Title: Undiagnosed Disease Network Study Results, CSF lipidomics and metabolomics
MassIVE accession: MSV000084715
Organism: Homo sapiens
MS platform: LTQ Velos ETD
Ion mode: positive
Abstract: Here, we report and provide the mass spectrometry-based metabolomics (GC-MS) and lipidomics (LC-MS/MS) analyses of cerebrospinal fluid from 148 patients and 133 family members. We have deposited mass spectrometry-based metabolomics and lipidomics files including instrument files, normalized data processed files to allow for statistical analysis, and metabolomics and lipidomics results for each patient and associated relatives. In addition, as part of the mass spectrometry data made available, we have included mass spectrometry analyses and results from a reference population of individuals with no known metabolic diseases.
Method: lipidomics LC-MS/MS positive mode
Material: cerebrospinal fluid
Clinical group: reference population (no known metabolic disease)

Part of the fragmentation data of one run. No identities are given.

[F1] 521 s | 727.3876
297.2809/3 351.1154/3 408.2548/5 427.2829/5 453.4525/3 479.2586/3 521.3773/4 539.0702/5 557.3089/3 596.7055/3 597.5357/3 629.7593/4 639.5054/6 642.2103/6 645.3703/3 662.2926/3 667.3004/10 669.3557/100 670.6033/6 671.3622/14 683.3289/7 691.8452/7 694.6046/4 695.5934/4 701.9204/4 709.4629/10 710.5535/10 718.5339/7

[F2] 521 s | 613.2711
175.0165/2 181.0270/8 189.0321/6 227.0482/6 239.0479/2 241.0639/2 245.0951/9 257.0587/3 283.1107/13 297.1266/3 313.1215/100 327.1374/3 369.1846/26 501.1467/8 557.2088/67 613.2720/26

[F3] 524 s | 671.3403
181.0269/21 182.0302/5 189.0322/4 227.0479/3 245.0948/7 246.0983/4 283.1108/10 284.1140/8 313.1214/23 314.1248/20 315.1274/5 339.1727/2 340.1777/2 354.1934/2 369.1845/61 370.1876/86 371.1901/24 384.2034/3 502.1509/4 557.2094/15 558.2126/53 559.2149/24 613.2704/12 614.2755/100 615.2778/51 671.3409/28

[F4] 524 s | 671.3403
369.1990/4 370.1956/5 558.2524/5 559.2369/2 613.7029/24 614.3857/100 615.2106/43 671.3386/7

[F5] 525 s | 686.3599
343.3349/5 385.2132/6 421.3127/5 431.1285/6 452.2654/5 477.4078/11 557.6382/7 558.6664/5 581.3691/6 592.1964/5 601.3928/6 602.2877/6 604.9689/5 609.3230/12 610.4143/6 612.1719/14 626.4942/25 627.5427/14 628.8783/7 630.1814/34 633.3689/6 639.9466/7 641.3962/11 651.4431/7 657.3592/5 667.0002/9 668.3499/60 669.5128/100

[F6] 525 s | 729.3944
267.1449/12 357.3659/2 385.2062/4 473.1272/2 501.1468/4 557.5569/2 583.2438/4 599.3245/3 600.3340/2 613.0059/2 613.7292/6 614.5189/9 644.4423/4 654.4954/2 661.1406/2 669.2972/55 670.4509/64 671.4310/100 672.2679/3 673.3546/8 692.4277/3 693.5662/3 710.6768/3 711.6251/12

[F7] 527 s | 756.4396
457.2233/2 499.4514/2 538.3107/3 607.3411/2 613.3595/20 669.2960/100 670.4440/5 671.3402/5 679.4050/3 681.7510/2 682.6332/2 691.6466/4 692.5079/2 693.5432/4 695.7101/3 696.5097/9 697.3494/3 698.5192/3 707.7676/12 711.0001/4 713.5645/7 721.5274/5 724.5103/3 737.4443/3 738.4794/12 739.4150/8 746.8848/2 747.6674/5

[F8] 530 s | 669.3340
181.0270/19 189.0321/3 227.0479/3 245.0952/8 283.1108/13 313.1216/31 339.1742/3 353.1896/3 369.1846/100 383.1999/3 501.1459/4 557.2088/56 613.2720/91 669.3355/40

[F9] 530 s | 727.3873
183.0805/8 257.1989/4 280.1059/6 353.0929/8 367.1676/7 384.3326/10 426.3359/7 453.4055/4 477.7889/10 493.9218/9 499.2574/7 563.4573/4 567.7305/4 569.0628/11 583.6038/4 587.4027/8 613.4976/7 628.0602/13 645.6949/6 649.5275/5 651.5316/18 661.3734/5 664.4245/14 667.6159/5 669.4105/100 684.5895/4 690.8320/8 709.5370/22

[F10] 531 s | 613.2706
181.0269/7 189.0320/5 227.0480/5 245.0950/8 257.0586/2 283.1107/13 297.1267/3 313.1215/100 327.1374/3 369.1845/28 383.2009/2 501.1467/9 557.2086/83 613.2719/36

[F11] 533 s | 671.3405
181.0269/22 182.0307/5 189.0321/4 227.0466/3 245.0942/6 246.0976/4 283.1110/8 284.1136/8 285.1187/3 313.1213/19 314.1248/20 315.1273/9 340.1755/2 353.1901/2 369.1842/46 370.1877/73 371.1900/40 384.2051/3 557.2105/8 558.2133/35 559.2159/40 613.2683/5 614.2756/59 615.2778/100 671.3392/50

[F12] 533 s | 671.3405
369.1569/4 370.2063/5 371.1560/2 558.2372/4 559.2138/5 613.3607/9 614.3053/73 615.2443/100 653.3792/3 671.3503/17

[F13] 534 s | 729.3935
323.3894/10 353.2913/10 377.3054/10 383.3402/9 473.2242/13 541.1288/15 555.2515/14 599.4367/18 630.8254/10 639.5679/9 641.6486/18 643.8499/13 644.5297/14 645.3024/18 651.5634/13 653.6435/19 655.2141/17 669.3918/100 670.4511/85 671.4479/83 685.1796/23 686.2800/10 691.2653/13 693.5117/16 694.5250/15 697.4308/19 711.4319/77 712.5311/30

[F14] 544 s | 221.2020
109.1317/5 113.1302/3 123.1562/3 137.1056/3 149.1418/5 161.1999/32 165.1183/7 175.1874/40 177.0990/7 179.1535/16 185.0723/4 193.1487/19 203.1312/100 204.2262/13

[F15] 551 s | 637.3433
165.0319/14 229.1001/2 241.0638/8 297.1266/12 337.0259/3 353.1895/100 393.0886/6 469.1604/2 525.1620/9 525.2279/22 581.2136/17 581.2897/85 637.3461/98

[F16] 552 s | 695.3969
184.0750/5 353.1890/17 447.1226/2 525.2187/3 581.2803/33 637.3446/100 695.3903/17

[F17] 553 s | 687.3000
147.1180/3 189.1653/2 198.9937/31 200.9906/4 239.0487/4 245.0957/3 275.0257/3 331.0885/33 332.0919/5 333.0857/4 387.1517/82 388.1551/15 389.1490/12 519.1140/18 520.1170/4 521.1110/3 575.1769/86 576.1801/22 577.1741/15 631.2396/100 632.2436/31 633.2378/19 687.3030/22

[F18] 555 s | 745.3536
225.2422/11 278.2182/14 311.2744/20 583.3822/12 607.9187/14 608.9901/15 633.1752/14 653.7804/31 655.6147/16 656.9103/16 660.7261/21 671.4691/11 679.0865/18 685.0680/41 685.8175/39 687.4390/31 688.3022/11 699.5010/11 700.1817/14 701.6501/40 702.5980/21 705.7363/12 706.6943/11 709.5264/12 710.4224/16 713.5756/12 727.5864/100 728.7052/82

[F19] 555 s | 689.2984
147.1176/3 198.9932/14 199.9966/3 200.9901/24 239.0479/5 245.0948/3 331.0876/9 332.0912/8 333.0850/28 387.1512/16 388.1544/21 389.1483/69 519.1126/3 520.1159/6 521.1102/18 575.1761/8 576.1791/29 577.1733/90 631.2368/4 632.2420/32 633.2367/100 689.3002/20

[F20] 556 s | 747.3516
365.0544/4 369.2063/7 399.2286/4 513.3792/4 547.3310/6 557.3189/5 615.3838/4 617.5142/4 618.6899/5 634.4667/4 670.6085/5 673.4958/3 684.3855/5 686.2305/5 687.3141/38 688.3271/15 689.4328/5 701.2054/4 703.2159/7 704.4345/4 711.2825/4 712.4489/6 714.5684/4 717.0496/8 729.5163/50 730.3727/100 735.3680/6 739.2769/19

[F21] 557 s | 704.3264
545.3932/3 619.1995/3 631.2893/2 644.2400/3 645.3975/5 646.3261/3 648.3074/3 687.2892/100 695.2454/6

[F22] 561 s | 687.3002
198.9932/21 239.0483/3 331.0877/25 387.1510/68 519.1129/15 575.1758/81 631.2385/100 687.3019/22

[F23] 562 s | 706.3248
92.0977/8 184.0745/39 186.9246/10 225.8752/9 288.7768/9 305.8714/10 307.2017/9 310.7510/10 357.1603/9 373.1219/10 413.0463/9 706.3320/100

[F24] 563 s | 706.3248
537.2209/10 573.4941/15 576.4134/22 588.8436/11 605.3947/11 611.1510/15 617.6452/12 621.1007/29 622.1401/18 643.2172/14 646.3195/38 647.3171/37 648.3801/20 649.2825/13 650.3428/20 662.3414/15 663.4783/32 671.4404/21 674.5907/14 676.5950/15 680.1707/11 681.0593/13 684.6636/12 686.9747/11 687.7801/30 688.5978/78 689.4122/100 697.6183/16

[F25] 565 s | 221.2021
109.1262/6 111.0060/3 123.1104/5 125.1312/12 133.1138/10 135.1505/4 137.1405/9 143.1528/3 159.1721/4 161.1771/16 162.1135/4 164.1554/3 165.1423/14 175.2154/17 177.1338/6 179.1505/14 193.2297/16 203.2214/100 204.2261/15

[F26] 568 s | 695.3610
184.0061/100 185.0087/11 365.1573/3 451.3946/3 457.2781/3 493.3898/3 497.3038/2 505.2712/4 510.6122/3 549.3124/3 565.3781/4 591.6108/3 613.4121/2 619.5623/3 621.5479/5 632.2993/4 634.4293/2 635.4075/16 637.3042/15 639.4484/4 651.2082/7 657.0462/5 659.4362/3 660.5060/2 663.4737/5 676.2661/4 677.3480/22 678.6385/3

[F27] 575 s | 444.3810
123.0913/3 257.3109/6 283.1350/4 285.3545/6 313.3481/4 314.2075/8 324.3418/4 325.1488/4 342.2740/100 359.2996/5 367.2693/7 368.3333/4 369.1951/5 380.4001/3 384.1696/13 385.2069/10 386.1427/5 387.3347/5 388.3898/3 399.2667/4 403.3715/3 408.3594/6 409.2451/14 412.4341/5 426.3207/64 427.2653/82 428.7190/3 434.9384/4

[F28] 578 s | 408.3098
94.0265/12 125.1574/4 136.0736/7 150.0887/7 164.1054/13 169.0912/3 178.1219/10 192.1031/4 192.1372/8 206.1526/13 215.7958/4 221.1762/19 239.8192/4 248.1633/58 249.1664/50 250.1791/100 255.8773/4 266.1739/100 267.1772/95 268.1796/19 339.9898/3 355.7250/4 381.8542/4 390.2980/12 408.3053/17

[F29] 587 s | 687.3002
147.1178/2 198.9934/22 239.0484/3 331.0881/25 387.1513/70 388.1547/6 519.1134/15 575.1764/78 576.1796/10 631.2390/100 632.2437/15 687.3024/23

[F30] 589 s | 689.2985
147.1180/3 198.9937/17 199.9972/3 200.9906/22 239.0486/4 245.0956/3 331.0886/12 332.0918/11 333.0859/25 334.0891/2 387.1520/26 388.1553/33 389.1492/71 390.1518/8 519.1143/4 520.1174/8 521.1116/16 575.1777/13 576.1806/47 577.1743/80 578.1777/12 631.2391/8 632.2438/63 633.2375/100 634.2418/18 689.3018/24

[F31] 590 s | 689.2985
576.5073/4 577.3771/7 631.8223/12 632.6843/100 633.3524/39

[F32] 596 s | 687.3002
198.9932/19 239.0479/2 331.0877/23 387.1509/68 519.1125/15 575.1757/77 631.2385/100 687.3017/24

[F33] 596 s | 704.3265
116.0344/5 137.8292/5 151.8804/5 198.9922/12 250.9448/6 276.2169/5 331.0875/8 387.1510/52 396.6984/6 500.9805/5 519.1075/9 537.1459/6 575.1742/56 592.2496/6 631.2383/100 633.4272/5 687.3025/53

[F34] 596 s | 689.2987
147.1175/2 198.9930/8 200.9899/16 239.0478/2 245.0948/2 331.0874/6 332.0906/6 333.0847/20 387.1507/13 388.1541/18 389.1479/56 519.1124/2 520.1155/4 521.1100/13 575.1756/6 576.1786/23 577.1729/70 631.2381/4 632.2416/32 633.2362/100 689.2997/23

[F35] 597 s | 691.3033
200.9901/24 201.9937/5 239.0488/3 333.0849/20 334.0884/16 335.0910/4 388.1541/3 389.1483/41 390.1513/56 391.1537/18 521.1093/6 522.1140/14 523.1158/6 577.1730/22 578.1761/81 579.1791/49 633.2357/12 634.2397/100 635.2416/75 691.3067/23

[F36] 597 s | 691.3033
578.2247/4 633.4508/15 634.3708/100 635.2357/49

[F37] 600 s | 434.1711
237.0592/28 385.0874/100 415.3977/2 417.0086/42

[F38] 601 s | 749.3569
508.5713/9 514.4771/5 560.3393/6 561.5704/7 576.2255/7 600.0160/7 601.2246/7 619.4572/7 649.3866/6 661.4136/7 665.0602/10 667.1464/5 673.1052/6 683.1227/5 686.4855/5 688.6339/10 689.4028/69 690.3790/100 691.3367/54 705.1980/16 713.6828/7 717.5099/7 718.8033/5 730.4159/8 731.4931/38 732.5731/12 740.0888/13 740.7909/9

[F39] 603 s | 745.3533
613.6158/2 685.4716/6 687.4075/100 727.0559/3 727.6769/14 728.7117/8

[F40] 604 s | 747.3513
427.0444/7 441.1335/5 443.1727/6 456.2613/9 512.3569/7 546.5377/6 547.4033/11 559.2943/7 581.1370/5 589.3627/6 591.2522/5 614.9713/6 617.3940/10 618.6887/10 629.3195/5 656.6606/11 662.2141/15 687.4549/35 688.4810/64 689.3539/100 690.2669/10 703.3849/12 711.3663/11 715.6147/12 728.6640/11 729.7089/57 730.5662/32 739.2407/51

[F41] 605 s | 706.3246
517.2750/3 571.3757/2 576.5281/6 605.2341/2 621.0343/4 622.1009/4 646.5756/4 647.6008/3 648.6144/7 649.3665/2 662.1877/4 670.4369/3 671.5477/3 679.1690/4 687.6038/5 688.6847/17 689.3367/100 698.1186/2

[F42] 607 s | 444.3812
225.2402/6 239.1194/4 255.1233/5 257.2222/7 283.2733/4 284.2311/4 295.0419/4 313.2059/5 324.3893/7 341.1187/12 357.1489/4 359.1382/13 367.3293/8 370.3554/6 381.2203/7 384.2732/18 385.3665/7 386.2746/9 387.1837/7 401.3095/4 403.0940/4 404.9836/4 408.3382/5 409.2486/13 412.4905/6 416.2058/4 426.3069/37 427.2500/100

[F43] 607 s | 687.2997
198.9931/5 213.0090/3 331.0875/7 387.1506/36 519.1114/6 575.1750/47 631.2376/100 687.3005/41

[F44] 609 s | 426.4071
179.1354/4 181.1265/5 237.2156/4 238.1509/7 239.1917/20 267.2278/6 281.2924/3 283.1910/6 295.3354/3 311.2242/4 322.9681/4 339.2646/4 354.3587/5 363.2266/4 366.2041/9 367.2141/16 368.3225/11 369.2442/7 380.3416/7 381.4241/4 382.3706/3 390.2392/7 391.2345/5 395.0944/6 408.3202/45 409.3407/100 410.2733/4 417.9324/4

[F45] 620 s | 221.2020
111.1182/4 119.1062/3 125.1187/4 137.0641/6 139.1307/3 161.1426/18 163.2020/12 165.1225/4 173.1009/2 175.1982/20 177.1626/10 179.0592/9 193.0861/11 203.1302/100

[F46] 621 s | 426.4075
111.1154/3 181.1068/4 217.2681/10 255.1549/4 267.2133/7 280.2203/3 295.1356/6 297.2796/5 311.1538/3 313.1543/4 323.3305/3 325.1148/4 338.1384/3 339.2566/9 345.1451/5 353.2813/3 366.2559/15 367.1591/14 368.4398/6 369.3053/9 370.3882/5 381.2473/2 383.1787/5 385.0547/5 390.2896/3 391.3518/6 408.3135/39 409.3016/100

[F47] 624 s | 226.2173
72.1061/3 95.1165/4 100.0998/54 109.0306/3 115.1014/4 123.1595/9 124.1438/5 127.1263/6 135.1114/4 137.1591/3 140.0871/2 141.0762/34 142.1487/4 149.1705/5 152.1496/5 166.1215/51 167.1579/75 168.1889/7 169.1454/4 191.1839/43 192.2485/2 198.0730/4 208.1423/41 209.2185/100 222.2369/3

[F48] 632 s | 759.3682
120.9661/41 129.0473/13 176.1038/13 219.1746/22 221.7677/12 254.2451/17 311.1624/13 348.1448/15 374.2094/91 375.2120/15 385.2755/54 386.2792/22 407.2572/66 408.2612/23 463.2118/14 502.6116/13 505.2339/100 506.2363/51 541.3231/15 581.7316/14 645.2553/24 698.9109/38 700.9346/25 701.3218/41

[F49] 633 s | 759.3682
280.9634/6 374.2264/18 411.6738/5 504.5397/9 505.2346/71 506.2911/13 629.3755/7 630.3873/12 665.5279/6 669.3137/6 671.5674/6 674.1877/6 683.4167/16 691.1423/7 696.2058/7 698.9330/39 700.0248/51 700.6971/11 701.3737/100 702.3782/11 703.4730/6 723.7335/9 724.5156/5 726.6956/6 740.6586/13 741.5308/34 742.4805/6 750.8997/6

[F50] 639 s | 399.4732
111.0445/9 112.0219/8 115.0728/56 143.0112/14 158.1082/7 164.2146/8 183.0632/12 195.0988/10 199.0736/63 209.0801/9 213.0560/100 241.0064/9 267.1212/22 292.9999/8 305.9763/8 309.3223/9 311.1463/13 381.8770/8 391.7106/9

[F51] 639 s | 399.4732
193.1550/4 195.1198/3 199.0380/11 206.8767/3 223.2326/2 225.1430/2 253.2178/3 255.2009/10 267.1147/6 269.1575/5 281.1371/4 295.1118/2 296.3679/5 299.1772/100 300.1693/7 309.2681/3 310.2949/2 311.3568/12 325.2314/4 339.0553/9 353.3874/11 355.1073/2 357.3704/4 363.3344/5 376.4003/23 381.2311/38 382.2189/13 383.2838/3
